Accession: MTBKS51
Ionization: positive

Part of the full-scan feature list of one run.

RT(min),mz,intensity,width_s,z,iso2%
4.87,887.182,6.9e1,3,-,-
4.87,661.110,6.2e1,3,-,-
4.87,870.131,6.1e1,3,-,-
4.87,1379.270,5.7e1,3,-,-
4.87,541.087,5.7e1,3,-,-
4.87,667.115,5.5e1,5,-,-
4.87,385.109,5.3e1,6,-,-
4.87,1081.122,5.0e1,3,-,-
4.87,1363.260,4.9e1,2,-,-
4.87,1359.246,4.9e1,3,1,-
4.87,1075.619,4.8e1,3,-,-
4.87,1003.167,4.6e1,3,-,-
4.87,1018.168,4.5e1,3,-,-
4.87,1384.212,4.4e1,3,-,-
4.87,519.137,4.2e1,6,-,-
4.87,1388.720,4.2e1,2,-,-
4.88,503.101,1.3e2,3,1,-
4.88,665.107,1.3e2,4,-,-
4.88,369.087,1.0e2,4,-,-
4.88,1400.156,6.6e1,4,1,-
4.88,1005.176,5.9e1,3,-,-
4.88,327.066,5.4e1,4,-,-
4.88,1089.107,5.0e1,3,-,-
4.88,548.133,4.5e1,4,-,-
4.88,803.091,4.3e1,4,-,-
4.89,513.078,1.6e2,9,1,15
4.89,809.288,8.5e1,5,1,-
4.89,176.042,7.0e1,5,-,-
4.89,356.062,4.8e1,6,-,-
4.90,655.193,8.3e1,3,-,-
4.90,412.003,6.8e1,3,-,-
4.90,825.271,6.6e1,4,-,-
4.93,229.972,7.4e1,12,-,-
4.93,251.180,6.4e1,6,-,-
4.94,393.991,7.5e1,6,-,-
4.95,704.115,1.0e2,5,-,-
4.95,650.112,5.9e1,6,-,-
4.96,739.054,1.4e2,5,1,23
4.96,733.054,1.3e2,5,-,-
4.96,323.059,9.0e1,3,-,-
4.96,327.062,8.8e1,4,-,-
4.96,732.070,8.2e1,3,-,-
4.96,700.143,7.7e1,4,-,-
4.96,335.153,6.8e1,6,-,-
4.96,343.095,6.7e1,4,-,-
4.96,305.024,4.6e1,4,-,-
4.96,1128.028,4.5e1,4,-,-
4.96,748.056,4.2e1,9,-,-
4.96,372.118,1.5e2,6,1,-
4.96,383.102,1.3e2,4,1,16
4.96,1059.093,1.0e2,3,-,-
4.96,355.061,8.9e1,4,-,-
4.96,393.062,7.9e1,4,-,-
4.96,380.036,5.6e1,3,-,-
4.96,718.020,4.5e1,4,-,-
4.97,529.005,8.1e1,4,-,-
4.97,353.159,6.9e1,3,-,-
5.00,559.178,4.4e1,5,-,-
5.03,501.169,9.9e1,4,1,-
5.05,341.127,1.0e2,5,-,-
5.05,191.032,7.6e1,5,-,-
5.05,186.954,5.9e1,7,-,-
5.06,355.106,4.9e1,5,-,-
5.07,128.952,6.5e1,7,-,-
5.07,182.187,9.7e1,4,-,-
5.08,445.153,4.3e1,4,-,-
5.09,612.088,6.4e1,4,-,-
5.09,463.167,4.8e1,5,-,-
5.10,335.052,1.4e2,5,-,-
5.10,207.136,7.6e1,4,-,-
5.10,573.246,7.1e1,5,1,-
5.11,612.099,8.8e1,5,1,-
5.11,541.172,8.4e1,4,-,-
5.11,576.211,5.1e1,3,-,-
5.12,191.141,1.4e2,4,-,-
5.12,133.100,8.0e1,4,-,-
5.12,209.150,7.5e1,4,-,-
5.12,371.194,6.1e1,4,-,-
5.13,130.007,7.1e1,31,-,-
5.13,424.104,4.5e1,3,-,-
5.14,186.956,7.5e1,15,-,-
5.15,231.048,4.3e1,6,-,-
5.17,237.107,7.1e1,4,-,-
5.17,534.152,4.5e1,5,-,-
5.18,325.098,8.0e1,5,-,-
5.18,343.113,5.6e1,5,-,-
5.19,222.095,1.5e2,4,-,-
5.19,188.109,6.6e1,4,-,-
5.19,437.046,6.3e1,5,-,-
5.19,238.092,6.1e1,6,-,-
5.20,400.134,5.0e1,5,-,-
5.20,518.017,4.5e1,3,-,-
5.20,535.157,4.5e1,5,-,-
5.23,517.145,1.1e2,7,-,-
5.23,409.168,4.9e1,5,-,-
5.24,472.144,8.5e1,4,1,-
5.25,355.106,4.2e1,7,-,-
5.29,481.171,6.1e1,8,-,-
5.29,317.045,5.4e1,9,-,-
5.29,481.180,5.7e1,7,-,-
